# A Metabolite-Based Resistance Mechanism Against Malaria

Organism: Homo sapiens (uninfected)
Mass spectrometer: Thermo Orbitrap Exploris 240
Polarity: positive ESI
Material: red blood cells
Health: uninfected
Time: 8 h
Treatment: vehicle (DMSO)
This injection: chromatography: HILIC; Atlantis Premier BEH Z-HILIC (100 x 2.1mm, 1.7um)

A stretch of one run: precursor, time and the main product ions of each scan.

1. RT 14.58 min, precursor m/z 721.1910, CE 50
over 50% | 654.358,693.085

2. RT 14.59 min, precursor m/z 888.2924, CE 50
over 50% | 110.071,129.102,483.901
15 to 50% | 797.441

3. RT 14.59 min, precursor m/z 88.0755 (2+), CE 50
over 50% | 88.076
15 to 50% | 70.065,43.018
up to 15% | 73.781,69.810,42.618,64.543,93.204

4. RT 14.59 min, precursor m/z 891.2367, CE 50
over 50% | 654.361,767.447,866.488,768.446
15 to 50% | 749.437,820.490,772.412,553.303,656.870,467.188,655.362,417.211,484.276,637.338,405.225,400.166,481.225,697.348,777.416,412.220,530.291,528.242,524.247

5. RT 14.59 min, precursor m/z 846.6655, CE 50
over 50% | 795.402

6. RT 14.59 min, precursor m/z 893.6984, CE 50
over 50% | 654.370

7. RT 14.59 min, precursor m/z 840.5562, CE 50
over 50% | 654.362

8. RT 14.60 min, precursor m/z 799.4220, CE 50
over 50% | 767.437

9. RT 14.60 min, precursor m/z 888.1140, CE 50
over 50% | 768.112

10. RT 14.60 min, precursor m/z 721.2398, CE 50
over 50% | 445.909

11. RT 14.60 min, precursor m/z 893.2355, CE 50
over 50% | 767.448,554.303,565.017,470.730,561.154

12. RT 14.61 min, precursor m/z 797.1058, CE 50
over 50% | 767.449,654.359,467.187,553.311
15 to 50% | 637.328,655.358,772.430,621.349,720.621,768.445,668.337,694.389,625.343,773.426,538.225,524.252,749.429,578.315,772.930,593.346,636.844,755.167,624.340,620.850

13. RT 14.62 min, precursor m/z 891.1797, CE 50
over 50% | 654.359,767.440,553.308
15 to 50% | 768.448,441.194,820.483,400.159,656.364,749.449,693.381,693.898,813.427,831.148,791.426,887.222,546.264,554.288,772.426,524.247,742.399,593.329,412.217,467.186,528.242,466.289,630.352

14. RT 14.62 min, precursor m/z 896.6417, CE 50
over 50% | 405.008,891.226

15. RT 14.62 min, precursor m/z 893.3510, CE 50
over 50% | 654.363,767.439

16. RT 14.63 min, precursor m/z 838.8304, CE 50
over 50% | 110.071,120.081,129.102,136.076
15 to 50% | 152.084,360.356,131.923

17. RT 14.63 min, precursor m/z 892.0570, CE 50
over 50% | 5087.438,1054.581,891.890,3201.595,1510.811

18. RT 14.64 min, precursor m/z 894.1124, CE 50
over 50% | 615.703

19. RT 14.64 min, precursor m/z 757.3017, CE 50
over 50% | 654.358,693.395,672.227

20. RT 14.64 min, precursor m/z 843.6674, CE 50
over 50% | 654.356,820.484,448.371,767.435

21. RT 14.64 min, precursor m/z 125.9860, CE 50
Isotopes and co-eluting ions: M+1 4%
over 50% | 108.045,84.960,115.084

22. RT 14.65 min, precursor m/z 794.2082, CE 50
over 50% | 86.096,110.071,269.040,534.037,538.117,537.070,485.231

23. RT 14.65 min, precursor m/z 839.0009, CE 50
over 50% | 110.071
15 to 50% | 129.102,504.411,402.799,143.987,376.891

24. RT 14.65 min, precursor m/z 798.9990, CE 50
over 50% | 654.364,428.628,425.088

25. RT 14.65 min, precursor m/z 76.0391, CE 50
over 50% | 76.039,66.233,68.970

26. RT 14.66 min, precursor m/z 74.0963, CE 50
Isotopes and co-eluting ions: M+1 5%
over 50% | 74.096
up to 15% | 46.065

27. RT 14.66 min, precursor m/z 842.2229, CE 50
over 50% | 830.237,654.360

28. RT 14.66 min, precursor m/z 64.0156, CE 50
over 50% | 46.139,51.484

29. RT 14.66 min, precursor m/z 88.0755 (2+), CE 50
over 50% | 88.076
15 to 50% | 70.065,43.018
up to 15% | 53.075,144.359,52.085

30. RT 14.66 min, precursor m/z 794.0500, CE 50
over 50% | 110.072,204.816,176.939,248.157

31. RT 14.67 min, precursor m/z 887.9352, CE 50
over 50% | 110.071
15 to 50% | 540.003,599.984,496.592,823.867,393.763,716.581,93.046,763.154

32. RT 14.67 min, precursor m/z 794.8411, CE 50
over 50% | 493.878,109.924,202.969,101.082,121.089

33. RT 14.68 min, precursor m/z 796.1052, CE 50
over 50% | 709.627,447.550,430.270

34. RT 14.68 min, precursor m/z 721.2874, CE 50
over 50% | 2942.954,2242.910

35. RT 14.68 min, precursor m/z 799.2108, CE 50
over 50% | 751.695

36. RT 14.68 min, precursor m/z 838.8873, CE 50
over 50% | 110.071,120.081,129.103
15 to 50% | 494.778,557.865

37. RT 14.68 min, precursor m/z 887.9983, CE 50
over 50% | 110.071
15 to 50% | 120.081,860.979,129.103

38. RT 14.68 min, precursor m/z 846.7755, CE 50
over 50% | 1054.625,5553.984,1168.988,1321.072

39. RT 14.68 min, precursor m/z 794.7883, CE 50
over 50% | 495.126,607.535

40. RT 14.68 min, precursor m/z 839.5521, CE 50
over 50% | 110.071
15 to 50% | 120.082,645.337,208.386,94.451,133.209
